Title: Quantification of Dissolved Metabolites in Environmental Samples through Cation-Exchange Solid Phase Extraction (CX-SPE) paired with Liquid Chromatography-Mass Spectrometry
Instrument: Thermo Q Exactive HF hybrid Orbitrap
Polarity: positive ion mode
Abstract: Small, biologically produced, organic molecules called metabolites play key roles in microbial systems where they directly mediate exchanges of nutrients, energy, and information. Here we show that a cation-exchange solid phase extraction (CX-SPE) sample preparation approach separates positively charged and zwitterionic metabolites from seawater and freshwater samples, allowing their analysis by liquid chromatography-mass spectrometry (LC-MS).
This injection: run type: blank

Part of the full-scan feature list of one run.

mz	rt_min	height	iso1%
95.019	0.06	3.7e5	-
99.081	0.06	3.6e5	-
86.060	0.06	2.1e5	-
73.029	0.06	2.0e5	-
107.086	0.06	1.4e5	-
121.101	0.06	1.3e5	-
224.063	0.06	1.3e5	-
101.024	0.06	1.2e5	-
141.000	0.07	3.6e6	7
61.029	0.07	2.0e6	3
91.055	0.07	1.4e6	8
73.065	0.07	1.0e6	-
223.063	0.07	9.7e5	-
101.096	0.07	8.8e5	7
95.050	0.07	8.4e5	7
219.047	0.07	7.1e5	10
109.029	0.07	4.8e5	-
107.049	0.07	4.8e5	10
105.045	0.07	4.4e5	10
97.029	0.07	4.1e5	-
83.086	0.07	4.1e5	-
71.050	0.07	3.9e5	-
75.045	0.07	3.8e5	-
297.082	0.07	3.1e5	-
228.069	0.07	3.0e5	-
101.060	0.07	2.9e5	-
69.071	0.07	2.0e5	-
125.023	0.07	1.9e5	-
89.060	0.07	1.9e5	-
170.027	0.07	1.9e5	-
149.045	0.07	1.6e5	-
208.043	0.07	1.6e5	-
105.070	0.07	1.6e5	-
159.011	0.07	1.6e5	-
136.022	0.07	1.6e5	-
257.247	0.07	1.6e5	-
186.022	0.07	1.4e5	-
87.081	0.07	1.4e5	-
79.055	0.07	1.4e5	-
115.076	0.07	1.4e5	-
113.060	0.07	1.3e5	-
119.086	0.07	1.3e5	-
121.065	0.07	1.3e5	-
95.086	0.07	1.2e5	-
214.089	0.09	9.9e7	11
158.027	0.09	1.3e7	6
85.040	0.09	1.1e7	-
84.056	0.09	7.2e6	-
123.079	0.09	6.1e6	-
124.087	0.09	1.8e6	7
81.045	0.09	1.8e6	-
77.039	0.09	1.5e6	7
66.035	0.09	1.3e6	-
212.074	0.09	1.1e6	11
126.066	0.09	1.1e6	-
120.056	0.09	9.3e5	-
87.045	0.09	6.1e5	5
60.045	0.09	5.9e5	8
99.056	0.09	4.4e5	-
391.284	0.09	4.3e5	-
68.050	0.09	4.3e5	-
112.051	0.09	3.5e5	-
149.082	0.09	1.8e5	-
72.045	0.09	1.8e5	-
97.065	0.09	1.7e5	-
210.058	0.09	1.7e5	-
93.045	0.09	1.2e5	-
97.040	0.09	1.2e5	-
100.040	0.09	1.2e5	-
107.061	0.11	9.3e5	-
74.097	0.13	3.0e7	4
111.092	0.13	6.6e6	-
88.076	0.13	2.8e6	-
97.076	0.13	1.7e6	-
85.077	0.13	9.4e5	-
70.066	0.13	3.9e5	-
112.076	0.13	2.5e5	-
98.097	0.13	2.1e5	-
102.055	0.13	1.4e5	-
89.035	0.13	1.4e5	-
140.082	0.13	1.2e5	-
72.081	0.14	1.8e6	4
149.023	0.14	1.1e6	8
101.071	0.14	6.9e5	-
177.055	0.14	3.2e5	11
73.040	0.14	3.1e5	-
86.061	0.14	2.9e5	-
257.153	0.14	2.6e5	-
223.096	0.14	2.3e5	13
61.040	0.14	2.3e5	-
113.071	0.14	2.3e5	-
256.133	0.14	2.0e5	-
127.087	0.14	1.8e5	-
153.090	0.14	1.5e5	-
271.152	0.14	1.1e5	-
194.085	0.16	2.7e5	12
341.104	0.19	2.7e5	-
269.035	0.19	2.6e5	-
296.046	0.21	2.1e6	4
93.022	0.21	1.4e6	3
270.148	0.21	1.2e6	-
75.056	0.22	2.9e5	-
309.041	0.24	3.9e6	4
354.099	0.24	7.4e5	7
102.092	0.26	6.8e5	6
441.271	0.26	2.3e5	23
91.030	0.29	2.7e5	-
213.094	0.29	1.2e5	-
88.113	0.32	1.2e5	-
105.045	0.35	1.2e5	-
87.056	0.38	4.2e5	-
118.086	0.38	2.4e5	-
62.982	0.42	1.4e5	-
128.954	0.47	2.2e5	-
101.071	0.51	3.0e5	-
110.072	0.53	1.9e5	-
105.045	0.59	1.3e5	-
212.033	0.59	1.2e5	-
128.954	0.61	1.8e5	-
91.030	0.65	3.0e5	-
91.030	0.83	3.2e5	-
105.045	0.97	1.2e5	-
368.098	1.10	5.7e5	-
130.159	1.13	2.6e5	-
340.083	1.13	2.1e5	-
367.094	1.14	9.5e6	-
429.016	1.14	1.4e5	-
444.380	1.18	1.5e5	-
109.076	1.19	1.9e5	-
213.094	1.26	1.2e5	-
411.989	1.30	1.5e5	-
336.196	1.38	2.9e5	27
721.507	1.40	1.1e5	54
328.100	1.45	6.5e5	21
236.164	1.45	1.8e5	14
280.133	1.48	4.6e5	23
473.265	1.48	3.4e5	31
283.133	1.48	3.3e5	21
265.122	1.48	2.9e5	20
328.191	1.48	2.6e5	17
237.127	1.48	2.4e5	20
415.211	1.48	1.5e5	-
432.238	1.48	1.5e5	24
300.217	1.49	3.5e5	15
460.269	1.49	1.3e5	27
255.159	1.51	5.0e5	15
272.186	1.51	3.1e5	14
237.091	1.53	2.9e5	15
300.069	1.54	2.8e6	17
255.102	1.54	1.8e5	18
358.122	1.54	1.7e5	22
269.154	1.57	1.1e5	-
98.985	1.62	1.1e6	-
163.075	1.62	4.1e5	12
101.060	1.62	2.1e5	-
172.169	1.62	1.1e5	-
118.065	1.64	2.5e6	8
183.078	1.64	2.2e6	7
141.000	1.64	3.6e5	-
155.047	1.64	3.2e5	-
239.128	1.64	2.8e5	13
140.011	1.64	2.5e5	-
192.138	1.64	1.3e5	-
127.016	1.64	1.3e5	-
235.154	1.64	1.1e5	-
215.093	1.65	8.7e5	6
231.116	1.65	6.7e5	11
423.183	1.65	6.1e5	16
199.180	1.67	3.9e6	12
158.027	1.67	5.3e5	-
445.165	1.67	4.2e5	-
216.085	1.67	3.3e5	14
158.154	1.67	2.5e5	-
224.186	1.67	1.5e5	-
105.034	1.67	1.4e5	-
217.107	1.68	4.3e5	11
207.159	1.68	4.2e5	10
234.134	1.68	1.2e5	-
228.196	1.70	1.7e5	-
173.081	1.70	1.3e5	-
230.175	1.70	1.2e5	-
163.133	1.72	5.1e7	9
180.159	1.72	8.2e6	9
107.071	1.72	8.0e6	4
89.060	1.72	3.3e6	4
130.086	1.72	1.1e6	7
142.123	1.72	1.1e6	9
185.115	1.72	8.1e5	7
144.138	1.72	7.3e5	8
101.096	1.72	7.2e5	9
251.185	1.72	7.0e5	15
149.060	1.72	4.7e5	8
83.086	1.72	4.7e5	-
257.233	1.72	2.8e5	-
211.096	1.72	2.1e5	-
145.122	1.72	1.7e5	-
148.097	1.72	1.2e5	-
115.076	1.72	1.2e5	-
266.173	1.72	1.1e5	-
92.037	1.73	2.8e6	-
226.180	1.73	9.0e5	12
244.191	1.73	6.3e5	15
208.191	1.73	4.5e5	13
302.244	1.73	2.3e5	-
289.248	1.73	1.4e5	-
105.045	1.73	1.3e5	-
178.123	1.73	1.2e5	-
191.128	1.73	1.2e5	-
225.196	1.75	2.5e5	-
130.123	1.75	1.8e5	-
80.050	1.75	1.8e5	-
226.144	1.75	1.5e5	-
171.149	1.76	1.8e7	10
229.202	1.76	8.7e5	11
213.160	1.76	2.6e5	-
73.065	1.78	3.9e5	-
149.117	1.78	3.1e5	-
89.071	1.78	2.1e5	-
145.134	1.78	1.3e5	-
172.146	1.78	1.2e5	-
196.170	1.79	2.5e7	13
198.185	1.79	1.2e6	-
221.074	1.79	1.3e5	-
183.101	1.79	1.3e5	-
391.332	1.79	1.3e5	33
254.223	1.81	1.5e6	15
172.133	1.81	2.1e5	-
179.128	1.81	1.4e5	-
109.101	1.81	1.3e5	-
194.154	1.82	2.1e6	13
179.064	1.82	9.9e5	9
379.332	1.82	3.9e5	25
60.045	1.82	3.3e5	-
252.207	1.82	1.9e5	18
139.075	1.82	1.8e5	-
156.138	1.82	1.4e5	-
432.280	1.82	1.2e5	34
184.169	1.84	6.1e7	12
193.143	1.84	6.7e5	-
367.332	1.84	6.3e5	21
238.201	1.84	2.9e5	13
199.188	1.84	1.6e5	-
122.097	1.84	1.5e5	-
187.075	1.84	1.3e5	-
116.107	1.84	1.2e5	-
176.107	1.84	1.2e5	-
215.052	1.84	1.1e5	-
210.170	1.85	1.7e5	-
136.076	1.85	1.1e5	-
135.102	1.87	1.2e6	6
242.223	1.87	5.0e5	15
139.075	1.87	3.1e5	-
388.254	1.87	2.3e5	14
212.164	1.87	2.0e5	-
302.196	1.87	1.9e5	-
117.091	1.87	1.6e5	-
165.112	1.88	3.8e5	-
159.113	1.88	2.2e5	-
117.102	1.88	1.9e5	-
195.124	1.88	1.8e5	-
182.154	1.88	1.7e5	-
72.045	1.88	1.4e5	-
344.228	1.90	2.7e5	16
182.139	1.90	1.3e5	-
173.060	1.91	4.2e5	12
162.091	1.91	1.2e5	-
157.134	1.93	1.7e5	-
166.086	1.94	6.8e5	9
125.036	1.94	1.3e5	-
300.202	1.96	3.0e5	13
428.275	1.96	2.3e5	22
283.175	1.96	1.5e5	-
456.073	1.96	1.1e5	-
85.077	1.98	6.2e5	-
317.128	1.98	5.9e5	13
244.985	1.98	2.0e5	-
179.128	1.99	1.2e5	-
167.107	2.02	1.5e5	-
239.149	2.04	6.4e5	10
256.175	2.04	2.2e5	-
94.066	2.04	1.6e5	-
140.107	2.10	2.8e5	10
117.102	2.10	2.3e5	-
198.149	2.10	1.3e5	-
135.102	2.10	1.1e5	-
303.112	2.12	1.4e5	-
114.092	2.13	8.2e6	6
138.091	2.13	1.8e5	-
126.091	2.13	1.3e5	-
195.123	2.15	2.1e6	9
212.149	2.15	2.3e5	-
240.181	2.15	1.8e5	-
103.087	2.15	1.7e5	-
239.139	2.22	2.3e5	-
211.144	2.24	3.6e5	-
227.175	2.24	1.8e5	-
124.076	2.24	1.8e5	-
140.034	2.24	1.4e5	-
151.096	2.26	2.4e6	6
168.123	2.26	7.4e5	-
166.086	2.26	5.4e5	8
196.154	2.26	4.4e5	-
74.061	2.26	4.0e5	-
152.071	2.26	4.0e5	-
110.060	2.26	3.4e5	-
228.123	2.26	3.3e5	-
89.060	2.26	2.6e5	-
199.108	2.26	2.2e5	-
421.092	2.26	1.8e5	28
174.112	2.26	1.1e5	-
184.133	2.26	1.1e5	-
100.076	2.27	4.3e6	5
124.087	2.27	2.8e6	7
125.082	2.27	9.9e5	5
197.128	2.27	4.4e5	-
82.066	2.27	3.0e5	-
138.055	2.27	2.5e5	-
314.185	2.27	2.2e5	-
135.096	2.27	2.0e5	-
187.108	2.27	1.6e5	-
174.055	2.27	1.5e5	-
192.096	2.27	1.3e5	-
142.123	2.27	1.1e5	-
83.050	2.27	1.1e5	-
98.072	2.29	3.6e5	-
170.117	2.29	2.9e5	-
188.128	2.29	1.7e5	-
380.173	2.29	1.2e5	23
142.097	2.29	1.1e5	-
246.181	2.29	1.1e5	-
171.113	2.30	2.3e6	8
125.071	2.30	2.6e5	14
111.056	2.30	1.5e5	-
257.152	2.30	1.1e5	-
109.076	2.33	2.2e5	-
62.061	2.33	1.5e5	-
213.094	2.33	1.4e5	-
110.072	2.35	3.2e5	5
75.056	2.37	3.5e5	-
60.058	2.37	2.7e5	-
225.207	2.40	2.0e5	-
446.168	2.40	1.2e5	-
109.076	2.41	2.2e5	-
111.056	2.43	1.6e5	-
257.152	2.43	1.1e5	-
172.076	2.49	8.2e5	13
420.120	2.49	1.3e5	-
96.045	2.54	4.3e5	7
109.076	2.58	2.0e5	-
89.071	2.58	1.2e5	-
202.180	2.60	1.4e5	-
102.092	2.71	1.7e5	-
213.094	2.71	1.2e5	-
296.045	2.72	7.5e5	-
309.041	2.74	2.6e6	-
354.099	2.74	3.7e5	-
88.076	2.74	2.5e5	-
441.271	2.74	1.6e5	-
382.130	2.76	2.1e5	-
105.045	2.76	1.2e5	-
102.092	2.77	1.8e5	-
429.016	2.83	5.2e5	6
144.982	2.85	1.2e6	6
370.962	2.85	1.5e5	-
411.989	2.87	5.7e5	7
162.009	2.87	2.9e5	-
97.040	2.87	2.6e5	-
353.936	2.87	2.4e5	-
456.027	2.87	2.2e5	-
164.007	2.87	1.4e5	-
397.973	2.87	1.4e5	-
233.915	2.87	1.2e5	-
235.913	2.87	1.2e5	-
355.934	2.87	1.2e5	-
458.025	2.87	1.1e5	-
75.056	2.88	2.8e5	-
121.040	2.91	4.3e5	8
139.050	2.91	3.3e5	7
97.040	2.93	2.6e5	-
102.092	3.01	1.6e5	-
105.045	3.04	1.1e5	-
125.082	3.05	4.6e5	-
120.056	3.07	1.4e5	-
265.003	3.23	2.3e5	-
105.045	3.23	1.1e5	-
213.094	3.30	1.2e5	-
125.082	3.32	4.4e5	-
60.058	3.35	2.2e5	-
171.084	3.46	1.7e6	8
100.076	3.46	2.7e5	-
105.045	3.48	1.2e5	-
93.022	3.49	2.4e5	-
153.074	3.51	1.1e6	8
102.092	3.51	2.0e5	-
75.056	3.81	3.1e5	-
60.045	3.82	2.6e5	-
105.045	3.82	1.1e5	-
91.030	3.85	3.0e5	-
272.970	3.87	2.1e5	-
368.098	3.88	6.9e5	-
